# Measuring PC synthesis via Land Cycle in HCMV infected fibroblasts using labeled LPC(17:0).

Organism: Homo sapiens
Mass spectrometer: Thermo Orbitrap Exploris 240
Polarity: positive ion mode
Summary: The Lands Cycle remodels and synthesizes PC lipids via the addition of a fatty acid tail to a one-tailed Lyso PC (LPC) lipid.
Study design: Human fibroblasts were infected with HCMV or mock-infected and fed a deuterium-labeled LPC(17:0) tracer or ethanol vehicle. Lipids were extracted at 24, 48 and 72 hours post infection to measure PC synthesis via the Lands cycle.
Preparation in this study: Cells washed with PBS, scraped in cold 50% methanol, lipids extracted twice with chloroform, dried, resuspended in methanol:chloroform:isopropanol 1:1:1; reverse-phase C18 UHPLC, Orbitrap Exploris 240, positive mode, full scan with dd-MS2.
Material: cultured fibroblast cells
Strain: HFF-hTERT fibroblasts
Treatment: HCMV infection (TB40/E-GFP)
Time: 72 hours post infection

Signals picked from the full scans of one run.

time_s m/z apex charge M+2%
371 1010.6611 6.9e4 - -
372 1249.7392 6.6e5 1 36
372 1169.7507 3.8e5 1 26
372 273.0909 1.4e5 1 -
372 752.5432 1.2e5 1 -
372 735.5166 1.1e5 1 -
372 1293.7468 6.8e4 1 -
373 520.4360 8.2e5 1 6
373 838.5580 7.5e5 1 16
373 843.5134 5.2e5 1 15
373 757.4983 2.7e5 1 -
373 1191.7328 2.2e5 1 -
373 850.2500 2.1e5 1 40
373 865.4954 2.0e5 1 -
373 506.4203 1.7e5 1 -
373 679.5977 1.5e5 1 -
373 385.2737 1.4e5 - -
373 779.4801 1.2e5 - -
373 680.5667 8.5e4 - -
373 843.5897 8.1e4 - -
373 661.5278 7.1e4 - -
373 821.5315 1.9e5 1 -
373 711.5701 1.5e5 1 -
373 831.4987 9.6e4 1 -
373 544.4572 9.2e4 - -
373 826.5432 7.9e4 1 -
373 811.6212 7.2e4 - -
373 523.3394 6.7e4 - -
374 441.2975 6.2e5 1 -
374 843.6656 2.4e5 1 -
374 549.4876 1.4e5 1 -
374 508.3689 1.2e5 - -
374 478.4101 9.7e4 - -
374 817.4964 8.9e4 - -
374 226.2529 7.6e4 - -
375 1040.6715 2.3e5 1 27
375 790.5588 1.8e5 1 -
375 795.5139 1.5e5 1 -
375 889.5619 1.4e5 - -
375 1062.6534 1.3e5 1 -
376 1181.7510 3.4e5 1 -
376 341.2685 2.6e5 1 -
376 1203.7330 2.1e5 1 -
376 802.5954 1.1e5 - -
376 1036.6763 1.1e5 1 -
376 790.5952 8.7e4 - -
376 357.2999 7.7e4 - -
376 775.5667 7.6e4 - -
377 778.5586 7.2e5 1 14
377 761.5320 5.3e5 1 12
377 805.4958 4.2e5 1 12
377 507.3655 3.8e5 - -
377 325.2736 3.7e5 1 -
377 268.2998 1.8e5 - -
377 743.5216 1.7e5 1 -
377 738.6085 1.6e5 1 -
377 572.4883 1.5e5 - -
377 717.5536 1.4e5 1 -
377 736.5484 1.4e5 1 -
377 506.4051 1.2e5 - -
377 788.5448 1.2e5 1 -
377 340.2924 1.1e5 - -
377 492.3895 1.0e5 - -
377 664.5356 1.0e5 - -
377 576.4832 8.4e4 - -
377 779.5950 8.2e4 1 -
378 575.5032 8.0e5 1 -
378 852.5584 7.4e5 1 18
378 826.5583 3.9e5 1 -
378 835.5323 3.7e5 1 -
378 831.5138 2.7e5 1 -
378 879.4955 2.4e5 1 -
378 873.4822 1.1e5 1 -
378 721.5849 8.8e4 1 -
378 580.5350 7.4e4 - -
378 612.5068 6.8e4 - -
378 857.5137 7.6e5 1 13
378 421.3287 2.2e5 - -
378 399.3469 1.7e5 - -
378 853.4952 1.1e5 1 -
378 664.4909 1.1e5 1 -
378 840.5751 8.9e4 1 -
378 1229.7728 8.7e4 - -
378 871.5325 8.6e4 - -
378 814.5589 8.4e4 1 -
378 500.4673 8.2e4 - -
378 687.5430 7.6e4 1 -
378 900.5579 7.5e4 - -
378 915.4952 7.3e4 - -
379 888.5583 2.4e5 - -
379 799.6398 2.4e5 1 -
379 504.4258 1.1e5 1 -
379 611.5031 1.0e5 - -
379 1251.7546 9.4e4 1 -
380 876.5584 4.6e5 1 -
380 881.5143 3.4e5 1 -
380 599.5033 2.2e5 1 -
380 893.5138 2.2e5 1 -
380 859.5336 1.6e5 1 -
380 903.4959 1.0e5 1 -
381 1258.7999 1.5e5 1 -
381 1050.6725 9.7e4 - -
381 1062.6326 9.4e4 - -
381 1006.6650 9.2e4 - -
381 1104.6180 8.1e4 - -
381 1114.6468 7.3e4 - -
381 733.5848 7.1e4 - -
382 1263.7547 6.1e5 1 25
382 1241.7730 5.8e5 1 27
382 766.5587 5.6e5 1 -
382 749.5319 5.0e5 1 15
382 793.4957 3.8e5 1 -
382 731.5216 1.7e5 - -
382 796.6499 1.5e5 1 -
382 1090.6662 1.4e5 - -
382 1183.7662 1.3e5 1 -
382 800.5794 1.1e5 1 -
382 1206.7527 7.4e4 - -
382 721.6447 2.8e5 1 -
382 395.3496 2.0e5 - -
382 313.2736 1.3e5 - -
382 816.5742 9.3e4 1 -
382 373.3675 8.6e4 - -
382 588.5091 8.1e4 - -
382 455.3133 7.0e4 - -
383 845.5138 8.0e5 1 8
383 563.5032 7.3e5 1 8
383 840.5584 5.7e5 1 -
383 823.5325 3.3e5 1 -
383 697.5249 3.2e5 1 -
383 433.3312 2.3e5 1 -
383 867.4955 2.1e5 1 -
383 864.5583 1.9e5 1 -
383 273.0909 1.8e5 1 -
383 869.5142 1.8e5 1 -
383 568.5346 1.3e5 - -
383 891.4952 7.2e4 - -
384 804.5742 1.4e5 1 -
384 1049.8945 9.1e4 - -
384 604.5410 8.5e4 - -
384 926.5739 7.7e4 1 -
384 498.3999 7.5e4 - -
384 912.5606 7.4e4 - -
384 764.5431 6.8e4 - -
385 902.5739 8.8e5 1 20
385 907.5293 6.7e5 1 -
385 625.5188 3.5e5 1 -
385 885.5477 2.9e5 1 -
385 929.5109 2.2e5 1 -
385 809.5298 1.5e5 1 -
385 755.6133 1.4e5 - -
385 907.6052 1.1e5 1 -
385 854.6913 8.4e4 1 -
385 787.5475 7.4e4 - -
386 534.4517 1.2e5 1 -
386 1195.7667 1.2e5 - -
387 578.4988 1.5e5 1 -
387 421.3653 1.1e5 - -
387 494.4047 9.7e4 - -
387 499.3755 7.1e4 - -
387 792.5741 9.5e5 1 15
387 339.2893 7.6e5 1 -
387 775.5476 6.0e5 1 13
387 819.5112 3.8e5 1 -
387 759.5140 2.8e5 1 -
387 959.7493 1.8e5 - -
387 757.5368 1.8e5 1 -
387 737.5322 1.5e5 - -
387 437.3600 1.2e5 - -
387 754.5593 1.2e5 1 -
387 802.5593 1.1e5 1 -
387 887.4982 1.1e5 1 -
387 720.5386 9.1e4 - -
387 876.6675 8.6e4 1 -
387 781.4962 8.5e4 - -
387 714.5061 7.5e4 - -
387 397.3676 7.3e4 - -
387 698.5560 7.2e4 - -
388 849.5474 6.7e5 1 18
388 893.5111 4.1e5 1 -
388 702.5062 2.9e5 1 -
388 876.5600 2.0e5 - -
388 750.5638 2.0e5 1 -
388 492.4258 1.8e5 - -
388 961.4990 8.8e4 - -
389 366.3729 7.5e5 1 -
389 1026.6924 5.4e5 1 15
389 568.4569 3.6e5 1 -
389 1048.6742 2.5e5 1 -
389 871.6051 1.6e5 1 -
389 594.5502 1.6e5 1 -
389 608.4650 9.8e4 1 -
389 791.5274 8.4e4 - -
389 928.5894 8.3e4 - -
389 793.6106 8.2e4 - -
389 950.6677 8.2e4 1 -
389 429.0887 7.0e4 - -
389 789.5822 6.9e4 - -
389 912.7333 6.9e4 - -
390 914.5737 7.1e5 1 -
390 723.5406 4.7e5 1 -
390 690.5064 4.3e5 - -
390 919.5300 4.1e5 1 30
390 1265.7703 3.0e5 1 28
390 637.5187 2.5e5 1 -
390 1243.7885 2.5e5 1 -
390 755.5950 2.4e5 1 -
390 801.5519 2.0e5 - -
390 683.5377 1.7e5 1 -
390 941.5114 1.2e5 1 -
390 885.6453 1.1e5 - -
390 706.5377 1.1e5 - -
390 590.4989 8.3e4 - -
390 1260.8156 7.7e4 - -
390 663.4533 7.5e4 - -
390 752.5430 6.9e4 - -
391 862.6237 9.1e5 1 15
391 895.6049 8.7e5 1 16
391 678.5062 7.4e5 1 9
391 900.5606 6.8e5 1 -
391 884.6056 5.6e5 1 -
391 974.6680 3.1e5 1 26
391 240.2685 2.4e5 - -
391 738.5640 2.0e5 1 -
391 640.5871 1.7e5 1 -
391 695.5377 1.5e5 1 -
391 506.4049 1.3e5 - -
391 634.4801 1.1e5 - -
391 707.5388 1.0e5 - -
391 757.4982 8.8e4 - -
391 490.2280 8.2e4 - -
391 618.5500 4.3e5 1 -
391 911.5014 1.9e5 1 -
391 985.4983 1.8e5 1 -
391 979.4815 1.3e5 1 -
391 550.3527 1.2e5 - -
391 923.5493 1.1e5 - -
391 480.4047 9.8e4 - -
391 975.4705 9.3e4 - -
391 467.2621 7.4e4 - -
391 1768.0682 7.3e4 - -
392 763.5474 8.3e5 1 15
392 807.5112 3.7e5 1 -
392 463.3781 3.4e5 - -
392 790.5601 1.8e5 - -
392 915.7226 1.6e5 - -
392 924.2684 1.6e5 1 58
392 445.3676 1.6e5 1 -
392 520.4207 1.4e5 - -
392 1086.6712 1.3e5 - -
392 604.5144 1.0e5 - -
392 708.5529 9.1e4 - -
392 806.5534 8.2e4 - -
393 677.5589 5.6e5 1 -
393 327.2892 5.1e5 1 -
393 745.5371 2.3e5 1 -
393 1277.7709 1.9e5 1 -
393 691.5098 1.7e5 - -
393 708.5385 1.7e5 - -
393 1255.7888 1.7e5 1 -
393 686.5561 1.6e5 1 -
393 864.6677 1.5e5 - -
393 788.5792 1.3e5 - -
393 875.5000 1.2e5 1 -
393 781.6106 1.1e5 1 -
393 464.2641 9.5e4 - -
393 662.5115 9.4e4 - -
393 448.2692 7.0e4 - -
394 905.5109 5.2e5 1 -
394 818.5899 2.3e5 1 -
394 823.5452 2.1e5 1 -
394 606.5500 1.8e5 - -
394 962.6678 1.6e5 - -
394 536.5035 1.5e5 - -
394 949.4989 1.4e5 - -
394 943.4832 1.4e5 - -
394 479.3196 1.1e5 - -
394 973.4986 1.1e5 - -
394 801.5631 9.6e4 - -
394 754.5470 9.1e4 - -
394 365.3050 8.2e4 - -
394 692.5680 7.8e4 - -
394 730.5279 7.1e4 - -
395 881.5110 5.6e5 1 -
395 582.5502 4.6e5 1 -
395 859.6050 4.1e5 1 -
395 883.6051 3.5e5 - -
395 548.5036 2.5e5 1 -
395 842.5778 2.4e5 1 -
395 865.5662 1.9e5 - -
395 469.3650 1.8e5 1 -
395 938.6675 1.5e5 1 -
395 489.4153 8.0e4 - -
396 916.5893 7.4e5 1 22
396 921.5448 4.8e5 1 -
396 899.5633 2.2e5 - -
396 528.4035 1.3e5 - -
396 401.2794 8.7e4 - -
396 887.5468 7.9e4 - -
396 531.2716 7.2e4 - -
396 845.5284 7.0e4 - -
396 748.5114 5.2e5 1 13
396 711.5404 4.1e5 1 -
396 639.5343 2.6e5 1 -
396 741.5510 1.5e5 - -
396 767.5947 1.0e5 - -
396 944.5303 9.1e4 - -
397 738.5484 2.5e5 - -
397 716.5665 1.8e5 - -
397 562.5190 1.3e5 - -
397 1209.7821 1.3e5 - -
397 779.5275 7.3e4 - -
398 733.5534 2.4e5 - -
398 771.4971 1.3e5 - -
398 792.4751 7.7e4 - -
398 363.1567 6.9e4 - -
399 773.5296 7.2e5 - -
399 717.5251 6.3e5 - -
399 751.5475 3.0e5 1 -
399 512.5036 2.0e5 - -
399 871.6966 1.8e5 - -
399 795.5109 1.7e5 - -
399 732.5541 1.1e5 - -
399 803.5980 8.4e4 - -
400 489.1460 4.2e5 - -
400 768.5739 3.1e5 - -
400 806.5896 2.6e5 1 -
400 811.5450 2.3e5 - -
400 789.5631 1.9e5 - -
400 355.0698 1.3e5 - -
400 624.6398 1.2e5 - -
400 794.5526 9.7e4 - -
400 833.5271 8.1e4 - -
400 484.3843 7.5e4 - -
400 448.3500 6.8e4 - -
401 401.0754 8.1e5 1 22
401 342.0172 7.0e5 - -
401 721.5534 6.5e5 - -
401 863.5629 6.5e5 1 -
401 728.5217 6.4e5 1 -
401 324.9863 4.6e5 - -
401 466.1401 4.1e5 - -
401 342.9971 3.8e5 - -
401 907.5269 3.6e5 1 -
401 371.0647 3.3e5 - -
401 638.6554 3.2e5 1 -
401 433.0826 2.9e5 - -
401 734.5545 2.8e5 - -
401 225.0429 2.3e5 - -
401 565.5187 2.3e5 1 -
401 844.5080 2.2e5 1 -
401 354.3730 2.1e5 - -
401 712.5715 2.0e5 - -
401 385.0440 1.7e5 - -
401 461.1148 1.6e5 - -
401 227.0222 1.6e5 - -
401 765.5821 1.4e5 - -
401 886.6220 1.4e5 - -
401 688.4907 1.3e5 - -
401 399.0596 1.3e5 - -
401 727.5073 1.1e5 - -
401 281.0510 1.1e5 - -
401 975.5140 1.1e5 - -
401 866.4906 1.1e5 - -
401 503.3561 9.5e4 - -
401 282.2790 8.2e4 - -
401 710.5565 4.1e5 1 -
401 753.5424 3.2e5 - -
401 933.5452 2.4e5 1 -
401 847.5294 2.0e5 - -
401 508.4205 1.5e5 - -
401 802.5947 1.3e5 - -
401 1235.7981 1.3e5 1 -
401 630.4782 1.1e5 - -
401 749.5307 1.1e5 - -
401 299.0616 1.1e5 - -
401 542.4262 1.1e5 - -
401 326.9654 8.0e4 - -
401 765.5424 7.5e4 - -
402 1062.6897 7.6e5 1 -
402 632.5278 5.6e5 1 -
402 928.5890 4.0e5 1 -
402 553.3896 3.2e5 - -
402 766.5590 2.6e5 - -
402 770.4931 2.3e5 - -
402 592.5144 1.8e5 - -
402 769.6102 1.8e5 1 -
402 651.5341 1.6e5 - -
402 767.5410 1.1e5 - -
402 638.4984 1.0e5 - -
402 1279.7872 9.7e4 - -
402 1257.8053 9.5e4 - -
402 1257.7790 8.1e4 - -
402 771.5684 7.4e4 - -
403 882.5964 2.7e5 - -
403 771.5133 2.6e5 1 -
403 720.5538 2.0e5 - -
403 612.1806 1.9e5 - -
403 608.5658 1.2e5 - -
403 833.2400 1.1e5 - -
